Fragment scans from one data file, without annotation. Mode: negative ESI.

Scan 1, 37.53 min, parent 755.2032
m/z 593.4307 intensidad 334
m/z 594.2554 intensidad 1000

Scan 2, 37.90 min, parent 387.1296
m/z 112.8503 intensidad 32
m/z 119.0358 intensidad 29
m/z 130.9330 intensidad 15
m/z 143.0236 intensidad 51
m/z 160.9957 intensidad 43
m/z 178.9913 intensidad 1000
m/z 225.0277 intensidad 34
m/z 341.0288 intensidad 27

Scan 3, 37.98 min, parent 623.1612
m/z 341.1915 intensidad 12
m/z 383.1399 intensidad 342
m/z 384.2998 intensidad 12
m/z 413.2185 intensidad 148
m/z 443.2338 intensidad 14
m/z 461.2087 intensidad 23
m/z 467.0638 intensidad 13
m/z 485.2446 intensidad 28
m/z 503.1761 intensidad 1000
m/z 504.2224 intensidad 27
m/z 515.2402 intensidad 16
m/z 533.1902 intensidad 146
m/z 545.2161 intensidad 13
m/z 605.2710 intensidad 51

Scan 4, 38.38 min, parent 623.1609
m/z 383.1675 intensidad 294
m/z 413.2023 intensidad 125
m/z 425.1606 intensidad 11
m/z 443.2932 intensidad 16
m/z 467.2935 intensidad 10
m/z 485.1806 intensidad 20
m/z 503.1572 intensidad 1000
m/z 504.2093 intensidad 23
m/z 533.1823 intensidad 137
m/z 545.2233 intensidad 12
m/z 605.2842 intensidad 38

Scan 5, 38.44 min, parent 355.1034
m/z 133.9441 intensidad 56
m/z 160.0482 intensidad 46
m/z 174.9902 intensidad 423
m/z 178.0092 intensidad 10
m/z 191.1732 intensidad 21
m/z 192.9867 intensidad 1000
m/z 207.0654 intensidad 11
m/z 217.0923 intensidad 695
m/z 235.0716 intensidad 109
m/z 247.0955 intensidad 17
m/z 259.0569 intensidad 17
m/z 265.0983 intensidad 75
m/z 295.1420 intensidad 73
m/z 337.0733 intensidad 25

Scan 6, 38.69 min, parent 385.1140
m/z 153.0316 intensidad 26
m/z 164.0841 intensidad 40
m/z 178.9577 intensidad 20
m/z 190.0246 intensidad 64
m/z 191.0520 intensidad 282
m/z 205.1187 intensidad 517
m/z 209.0900 intensidad 52
m/z 223.0069 intensidad 1000
m/z 247.0083 intensidad 519
m/z 265.1369 intensidad 96
m/z 277.1575 intensidad 22
m/z 295.0089 intensidad 44
m/z 325.1480 intensidad 61
m/z 367.1268 intensidad 38

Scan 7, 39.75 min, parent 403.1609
m/z 197.1214 intensidad 181
m/z 241.0656 intensidad 1000
m/z 343.1693 intensidad 15

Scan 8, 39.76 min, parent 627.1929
m/z 190.9934 intensidad 40
m/z 194.9306 intensidad 22
m/z 287.0891 intensidad 299
m/z 318.0032 intensidad 11
m/z 339.1274 intensidad 48
m/z 357.0706 intensidad 141
m/z 399.0069 intensidad 14
m/z 429.2837 intensidad 27
m/z 434.2570 intensidad 11
m/z 465.0834 intensidad 1000
m/z 504.4948 intensidad 14
m/z 506.2468 intensidad 21
m/z 507.3686 intensidad 25
m/z 609.1120 intensidad 64

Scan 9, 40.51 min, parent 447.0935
m/z 327.1015 intensidad 1000
m/z 339.1591 intensidad 23
m/z 357.1266 intensidad 745
m/z 369.0617 intensidad 16
m/z 371.2278 intensidad 16
m/z 387.2026 intensidad 38
m/z 399.1625 intensidad 11
m/z 411.2327 intensidad 34
m/z 429.1434 intensidad 211

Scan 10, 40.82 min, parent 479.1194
m/z 167.0425 intensidad 139
m/z 197.1656 intensidad 24
m/z 269.1337 intensidad 19
m/z 287.1732 intensidad 104
m/z 359.1092 intensidad 1000
m/z 389.0774 intensidad 154
m/z 433.3064 intensidad 37
m/z 461.1519 intensidad 77

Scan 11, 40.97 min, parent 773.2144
m/z 305.1735 intensidad 14
m/z 407.0941 intensidad 20
m/z 423.0682 intensidad 17
m/z 448.8218 intensidad 18
m/z 467.0941 intensidad 1000
m/z 508.9238 intensidad 134
m/z 538.8453 intensidad 26
m/z 549.2253 intensidad 14
m/z 551.2030 intensidad 37
m/z 568.8566 intensidad 80
m/z 609.2625 intensidad 51
m/z 611.2236 intensidad 129
m/z 628.8986 intensidad 40
m/z 713.1232 intensidad 63

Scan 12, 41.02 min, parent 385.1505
m/z 135.0880 intensidad 39
m/z 160.9225 intensidad 11
m/z 179.0194 intensidad 521
m/z 181.1787 intensidad 19
m/z 191.0650 intensidad 24
m/z 203.1844 intensidad 17
m/z 205.1625 intensidad 14
m/z 221.1548 intensidad 11
m/z 223.0094 intensidad 1000
m/z 247.0759 intensidad 29
m/z 265.1324 intensidad 102
m/z 295.0858 intensidad 59
m/z 325.1538 intensidad 91
m/z 367.0366 intensidad 11

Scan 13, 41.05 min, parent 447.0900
m/z 327.0956 intensidad 1000
m/z 357.1333 intensidad 499
m/z 369.1604 intensidad 50
m/z 387.2536 intensidad 11
m/z 393.1627 intensidad 27
m/z 411.2245 intensidad 15
m/z 429.1968 intensidad 75

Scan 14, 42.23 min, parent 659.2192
m/z 194.0944 intensidad 20
m/z 195.0443 intensidad 25
m/z 209.1585 intensidad 275
m/z 210.1420 intensidad 212
m/z 305.2126 intensidad 12
m/z 371.7944 intensidad 20
m/z 515.3284 intensidad 327
m/z 516.2036 intensidad 1000
m/z 557.4946 intensidad 38
m/z 558.2476 intensidad 103
m/z 598.1401 intensidad 21

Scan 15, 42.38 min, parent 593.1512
m/z 285.0490 intensidad 1000
m/z 286.1389 intensidad 35
m/z 443.2192 intensidad 30

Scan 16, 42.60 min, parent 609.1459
m/z 179.0077 intensidad 20
m/z 229.0125 intensidad 11
m/z 255.0789 intensidad 47
m/z 271.0521 intensidad 65
m/z 273.0991 intensidad 11
m/z 297.0078 intensidad 11
m/z 300.0801 intensidad 353
m/z 301.0737 intensidad 1000
m/z 302.1038 intensidad 36
m/z 343.0795 intensidad 67

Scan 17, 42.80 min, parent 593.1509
m/z 285.0477 intensidad 1000
m/z 286.0850 intensidad 39
m/z 323.1324 intensidad 22
m/z 341.2043 intensidad 27
m/z 443.2264 intensidad 227
m/z 473.1663 intensidad 12

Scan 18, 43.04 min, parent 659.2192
m/z 191.1895 intensidad 12
m/z 194.0985 intensidad 61
m/z 209.0581 intensidad 568
m/z 305.1464 intensidad 10
m/z 449.2060 intensidad 56
m/z 515.1486 intensidad 1000
m/z 557.1270 intensidad 70

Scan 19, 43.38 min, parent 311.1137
m/z 190.9794 intensidad 20
m/z 251.0803 intensidad 15
m/z 268.0565 intensidad 27
m/z 283.0795 intensidad 1000
m/z 284.1370 intensidad 82

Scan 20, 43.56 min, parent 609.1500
m/z 178.9708 intensidad 11
m/z 271.1579 intensidad 23
m/z 300.1304 intensidad 118
m/z 301.0607 intensidad 1000
m/z 302.1780 intensidad 19
m/z 343.1216 intensidad 38
m/z 489.1750 intensidad 18

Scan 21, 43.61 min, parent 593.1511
m/z 285.0507 intensidad 1000
m/z 286.1725 intensidad 42
m/z 341.1295 intensidad 12
m/z 443.2266 intensidad 38
m/z 447.2128 intensidad 11
m/z 473.2416 intensidad 17

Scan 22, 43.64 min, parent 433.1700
m/z 124.9920 intensidad 166
m/z 143.0187 intensidad 55
m/z 271.0788 intensidad 200
m/z 311.0553 intensidad 382
m/z 312.1574 intensidad 477
m/z 313.2167 intensidad 1000
m/z 330.9087 intensidad 135
m/z 341.2075 intensidad 60
m/z 342.2461 intensidad 110
m/z 343.1924 intensidad 292
m/z 355.2860 intensidad 31
m/z 371.1965 intensidad 135
m/z 387.2649 intensidad 56
m/z 415.1834 intensidad 65

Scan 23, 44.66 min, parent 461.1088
m/z 341.0899 intensidad 1000
m/z 371.1013 intensidad 78
m/z 383.1873 intensidad 15

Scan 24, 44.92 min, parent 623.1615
m/z 255.1222 intensidad 39
m/z 271.0801 intensidad 59
m/z 272.0658 intensidad 11
m/z 287.0785 intensidad 10
m/z 300.0891 intensidad 205
m/z 314.1853 intensidad 17
m/z 315.1105 intensidad 1000
m/z 357.0753 intensidad 11
m/z 503.2648 intensidad 11

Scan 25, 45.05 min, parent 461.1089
m/z 341.1301 intensidad 1000
m/z 371.1562 intensidad 169
m/z 383.1208 intensidad 15
m/z 443.1153 intensidad 22

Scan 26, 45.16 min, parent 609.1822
m/z 301.0944 intensidad 1000

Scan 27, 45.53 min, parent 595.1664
m/z 269.0108 intensidad 13
m/z 285.0786 intensidad 18
m/z 287.0317 intensidad 1000
m/z 301.1652 intensidad 506
m/z 443.1476 intensidad 19
m/z 469.2772 intensidad 19

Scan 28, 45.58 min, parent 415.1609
m/z 132.9594 intensidad 17
m/z 145.0775 intensidad 28
m/z 160.9046 intensidad 18
m/z 179.0511 intensidad 70
m/z 207.0763 intensidad 1000
m/z 249.1538 intensidad 10
m/z 308.9943 intensidad 11
m/z 355.2342 intensidad 12
m/z 368.8575 intensidad 645

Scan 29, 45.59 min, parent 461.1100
m/z 341.0957 intensidad 1000
m/z 371.1330 intensidad 118
m/z 383.2556 intensidad 12

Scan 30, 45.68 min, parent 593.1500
m/z 285.0483 intensidad 1000
m/z 286.1934 intensidad 12
m/z 299.0999 intensidad 27
m/z 327.1909 intensidad 11
m/z 353.1235 intensidad 31
m/z 383.0933 intensidad 13
m/z 443.1954 intensidad 49
m/z 473.2116 intensidad 87
m/z 503.1234 intensidad 42
m/z 575.2025 intensidad 13

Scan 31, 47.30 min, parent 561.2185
m/z 191.1553 intensidad 15
m/z 314.2227 intensidad 18
m/z 337.1534 intensidad 71
m/z 355.0761 intensidad 27
m/z 373.2213 intensidad 31
m/z 397.1385 intensidad 127
m/z 399.2196 intensidad 19
m/z 414.9784 intensidad 134
m/z 417.2837 intensidad 57
m/z 454.9393 intensidad 35
m/z 459.3413 intensidad 38
m/z 473.2377 intensidad 27
m/z 517.1099 intensidad 1000
m/z 542.9869 intensidad 15

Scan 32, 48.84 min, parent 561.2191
m/z 172.9834 intensidad 43
m/z 191.0994 intensidad 72
m/z 291.0327 intensidad 23
m/z 293.1398 intensidad 19
m/z 337.1653 intensidad 371
m/z 353.0123 intensidad 22
m/z 355.0905 intensidad 53
m/z 367.1182 intensidad 110
m/z 385.1570 intensidad 30
m/z 397.0725 intensidad 333
m/z 415.0993 intensidad 134
m/z 417.1602 intensidad 26
m/z 517.2136 intensidad 1000
m/z 542.9295 intensidad 20

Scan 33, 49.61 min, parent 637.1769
m/z 331.1210 intensidad 917
m/z 493.1688 intensidad 1000
m/z 535.1536 intensidad 237
m/z 575.2744 intensidad 39

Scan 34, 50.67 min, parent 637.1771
m/z 305.1569 intensidad 13
m/z 316.0760 intensidad 82
m/z 331.1323 intensidad 1000
m/z 493.0748 intensidad 134
m/z 535.1329 intensidad 39
m/z 575.2773 intensidad 11

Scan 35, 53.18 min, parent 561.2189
m/z 257.1735 intensidad 23
m/z 268.1459 intensidad 13
m/z 283.0895 intensidad 173
m/z 299.9485 intensidad 24
m/z 301.0736 intensidad 92
m/z 360.2520 intensidad 29
m/z 367.0373 intensidad 39
m/z 373.1992 intensidad 25
m/z 414.3642 intensidad 28
m/z 415.0909 intensidad 52
m/z 431.2568 intensidad 106
m/z 473.0505 intensidad 20
m/z 475.1180 intensidad 10
m/z 517.1691 intensidad 1000

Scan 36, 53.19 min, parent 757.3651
m/z 457.4084 intensidad 15
m/z 591.3693 intensidad 26
m/z 619.3643 intensidad 1000
m/z 637.4031 intensidad 63
m/z 651.3363 intensidad 90
m/z 669.2622 intensidad 84
m/z 679.3095 intensidad 156
m/z 697.3922 intensidad 81
m/z 711.4131 intensidad 96

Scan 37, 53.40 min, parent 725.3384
m/z 457.4841 intensidad 13
m/z 458.4394 intensidad 23
m/z 619.3885 intensidad 391
m/z 620.3704 intensidad 1000
m/z 637.1419 intensidad 56
m/z 638.2906 intensidad 127
m/z 666.3362 intensidad 13
m/z 679.2542 intensidad 55
m/z 680.1857 intensidad 151

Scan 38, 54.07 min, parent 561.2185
m/z 337.0835 intensidad 13
m/z 373.1644 intensidad 68
m/z 415.0472 intensidad 181
m/z 454.9448 intensidad 11
m/z 473.1057 intensidad 54
m/z 517.0560 intensidad 1000

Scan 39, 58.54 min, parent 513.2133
m/z 321.2497 intensidad 18
m/z 333.1682 intensidad 23
m/z 341.2184 intensidad 10
m/z 355.3257 intensidad 24
m/z 381.3531 intensidad 21
m/z 383.2750 intensidad 15
m/z 399.2336 intensidad 25
m/z 451.2401 intensidad 35
m/z 453.2126 intensidad 53
m/z 455.2859 intensidad 19
m/z 477.3388 intensidad 16
m/z 485.2647 intensidad 1000
m/z 495.2347 intensidad 186

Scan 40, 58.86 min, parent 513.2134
m/z 333.1941 intensidad 25
m/z 381.2256 intensidad 14
m/z 383.2115 intensidad 10
m/z 389.4171 intensidad 11
m/z 399.1386 intensidad 24
m/z 441.2254 intensidad 17
m/z 451.3520 intensidad 17
m/z 453.2800 intensidad 53
m/z 455.3296 intensidad 18
m/z 485.2798 intensidad 1000
m/z 495.2487 intensidad 192

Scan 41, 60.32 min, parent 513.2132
m/z 321.3361 intensidad 13
m/z 333.1605 intensidad 23
m/z 341.3337 intensidad 15
m/z 379.3110 intensidad 15
m/z 381.2630 intensidad 26
m/z 397.3320 intensidad 11
m/z 399.2606 intensidad 47
m/z 419.3779 intensidad 13
m/z 441.2085 intensidad 20
m/z 451.3586 intensidad 31
m/z 453.2239 intensidad 46
m/z 455.3032 intensidad 18
m/z 485.3474 intensidad 1000
m/z 495.3018 intensidad 166

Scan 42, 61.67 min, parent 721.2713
m/z 471.2626 intensidad 1000
m/z 485.4129 intensidad 23
m/z 495.2727 intensidad 102
m/z 513.1675 intensidad 157
m/z 525.3338 intensidad 29
m/z 542.7294 intensidad 18
m/z 572.8267 intensidad 24
m/z 615.2825 intensidad 34
m/z 674.8896 intensidad 55

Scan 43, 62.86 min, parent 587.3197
m/z 543.4011 intensidad 1000

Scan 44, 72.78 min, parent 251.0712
m/z 193.2278 intensidad 89
m/z 206.0619 intensidad 296
m/z 207.1612 intensidad 523
m/z 208.0673 intensidad 405
m/z 209.0903 intensidad 130
m/z 222.1698 intensidad 529
m/z 223.0915 intensidad 1000
m/z 224.1525 intensidad 279

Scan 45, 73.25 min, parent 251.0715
m/z 179.1175 intensidad 7
m/z 207.0500 intensidad 28
m/z 208.2048 intensidad 36
m/z 209.0385 intensidad 14
m/z 222.0436 intensidad 14
m/z 223.1109 intensidad 50
m/z 224.2059 intensidad 7
m/z 251.0724 intensidad 1000

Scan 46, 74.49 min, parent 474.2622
m/z 213.9712 intensidad 18
m/z 277.2418 intensidad 1000

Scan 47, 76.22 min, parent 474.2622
m/z 196.0828 intensidad 23
m/z 214.0632 intensidad 21
m/z 277.2451 intensidad 1000

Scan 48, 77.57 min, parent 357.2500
m/z 170.9955 intensidad 12
m/z 195.0489 intensidad 33
m/z 215.2675 intensidad 27
m/z 229.1798 intensidad 16
m/z 255.2719 intensidad 11
m/z 271.3234 intensidad 31
m/z 285.1655 intensidad 61
m/z 297.2633 intensidad 11
m/z 299.2829 intensidad 21
m/z 313.2238 intensidad 48
m/z 321.2772 intensidad 15
m/z 323.3564 intensidad 109
m/z 339.2550 intensidad 1000
m/z 341.3475 intensidad 170

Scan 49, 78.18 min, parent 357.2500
m/z 151.1066 intensidad 10
m/z 195.0726 intensidad 15
m/z 229.2075 intensidad 20
m/z 241.1474 intensidad 16
m/z 242.9878 intensidad 22
m/z 271.0786 intensidad 11
m/z 285.1051 intensidad 41
m/z 297.3564 intensidad 20
m/z 299.3703 intensidad 11
m/z 323.3888 intensidad 75
m/z 339.2445 intensidad 1000
m/z 341.3594 intensidad 96

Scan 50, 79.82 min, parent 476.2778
m/z 214.1530 intensidad 14
m/z 279.2702 intensidad 1000

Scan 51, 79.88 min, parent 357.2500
m/z 195.2362 intensidad 24
m/z 215.1470 intensidad 41
m/z 229.1812 intensidad 34
m/z 243.1489 intensidad 17
m/z 257.1213 intensidad 27
m/z 271.2768 intensidad 29
m/z 285.1286 intensidad 42
m/z 297.1861 intensidad 24
m/z 299.2327 intensidad 44
m/z 311.2152 intensidad 27
m/z 313.3869 intensidad 27
m/z 323.3253 intensidad 91
m/z 339.2419 intensidad 1000
m/z 341.2721 intensidad 133

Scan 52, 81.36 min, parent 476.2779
m/z 196.0698 intensidad 14
m/z 214.0896 intensidad 12
m/z 279.2084 intensidad 1000

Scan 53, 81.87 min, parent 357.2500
m/z 201.1458 intensidad 19
m/z 213.1629 intensidad 18
m/z 229.2476 intensidad 27
m/z 245.1280 intensidad 14
m/z 255.3038 intensidad 14
m/z 257.3229 intensidad 15
m/z 285.2707 intensidad 31
m/z 297.3526 intensidad 24
m/z 299.2702 intensidad 28
m/z 311.3461 intensidad 18
m/z 313.2963 intensidad 24
m/z 323.3753 intensidad 93
m/z 339.2491 intensidad 1000
m/z 341.3531 intensidad 99

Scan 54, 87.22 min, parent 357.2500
m/z 199.1231 intensidad 36
m/z 201.0709 intensidad 34
m/z 215.0706 intensidad 39
m/z 229.1310 intensidad 30
m/z 243.1540 intensidad 29
m/z 257.2679 intensidad 46
m/z 285.2692 intensidad 68
m/z 297.2940 intensidad 52
m/z 299.3452 intensidad 46
m/z 313.1158 intensidad 37
m/z 315.0966 intensidad 52
m/z 323.2551 intensidad 88
m/z 339.2431 intensidad 1000
m/z 341.3843 intensidad 239

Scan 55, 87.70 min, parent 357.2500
m/z 171.1777 intensidad 42
m/z 201.1427 intensidad 32
m/z 215.1802 intensidad 27
m/z 227.1811 intensidad 29
m/z 255.2999 intensidad 49
m/z 257.0820 intensidad 44
m/z 277.3225 intensidad 32
m/z 285.1513 intensidad 80
m/z 297.3209 intensidad 70
m/z 299.2777 intensidad 55
m/z 323.2609 intensidad 83
m/z 339.2538 intensidad 1000
m/z 340.1521 intensidad 29
m/z 341.3662 intensidad 217

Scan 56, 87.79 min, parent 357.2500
m/z 185.0679 intensidad 33
m/z 187.1650 intensidad 44
m/z 229.1646 intensidad 42
m/z 243.2122 intensidad 43
m/z 255.2269 intensidad 33
m/z 257.0937 intensidad 46
m/z 271.1981 intensidad 54
m/z 285.3281 intensidad 84
m/z 299.1875 intensidad 116
m/z 315.3192 intensidad 45
m/z 321.1220 intensidad 36
m/z 323.3460 intensidad 160
m/z 339.2476 intensidad 1000
m/z 341.3543 intensidad 117

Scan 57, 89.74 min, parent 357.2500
m/z 201.1824 intensidad 51
m/z 227.2235 intensidad 65
m/z 243.2074 intensidad 73
m/z 255.2320 intensidad 48
m/z 257.2200 intensidad 50
m/z 271.3376 intensidad 56
m/z 285.1350 intensidad 99
m/z 297.2952 intensidad 53
m/z 299.2593 intensidad 138
m/z 315.2366 intensidad 61
m/z 321.3455 intensidad 70
m/z 323.3394 intensidad 80
m/z 339.2581 intensidad 1000
m/z 341.1092 intensidad 190

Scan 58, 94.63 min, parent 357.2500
m/z 173.0719 intensidad 45
m/z 199.1691 intensidad 61
m/z 215.1306 intensidad 83
m/z 229.1909 intensidad 34
m/z 245.2883 intensidad 45
m/z 255.0869 intensidad 83
m/z 257.3112 intensidad 51
m/z 271.2866 intensidad 101
m/z 283.0367 intensidad 29
m/z 285.2143 intensidad 44
m/z 297.2975 intensidad 104
m/z 323.2001 intensidad 55
m/z 339.2391 intensidad 1000
m/z 341.3861 intensidad 267

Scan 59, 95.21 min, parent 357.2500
m/z 187.1694 intensidad 44
m/z 201.2137 intensidad 42
m/z 215.2093 intensidad 36
m/z 243.0566 intensidad 41
m/z 257.2445 intensidad 30
m/z 273.0845 intensidad 45
m/z 285.2356 intensidad 104
m/z 297.3512 intensidad 63
m/z 299.1805 intensidad 76
m/z 310.8095 intensidad 35
m/z 323.2292 intensidad 38
m/z 325.2987 intensidad 36
m/z 339.2488 intensidad 1000
m/z 341.2503 intensidad 225

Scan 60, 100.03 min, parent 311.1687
m/z 170.0797 intensidad 44
m/z 183.0138 intensidad 1000
m/z 183.9622 intensidad 171
m/z 197.0876 intensidad 134
m/z 198.1671 intensidad 90
m/z 198.9948 intensidad 15
m/z 225.1959 intensidad 18
m/z 226.1273 intensidad 21
m/z 238.9629 intensidad 25
m/z 239.9736 intensidad 30
m/z 253.3043 intensidad 17
m/z 267.2604 intensidad 60
m/z 283.0479 intensidad 79
m/z 293.3182 intensidad 152

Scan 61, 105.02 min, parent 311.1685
m/z 169.9653 intensidad 41
m/z 171.0652 intensidad 13
m/z 183.0035 intensidad 1000
m/z 183.9849 intensidad 177
m/z 198.0009 intensidad 99
m/z 199.2201 intensidad 15
m/z 211.2406 intensidad 17
m/z 212.1089 intensidad 32
m/z 239.1414 intensidad 49
m/z 243.0798 intensidad 14
m/z 247.2496 intensidad 45
m/z 253.1766 intensidad 29
m/z 283.0755 intensidad 38
m/z 293.2277 intensidad 58

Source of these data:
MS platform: LTQ-FT
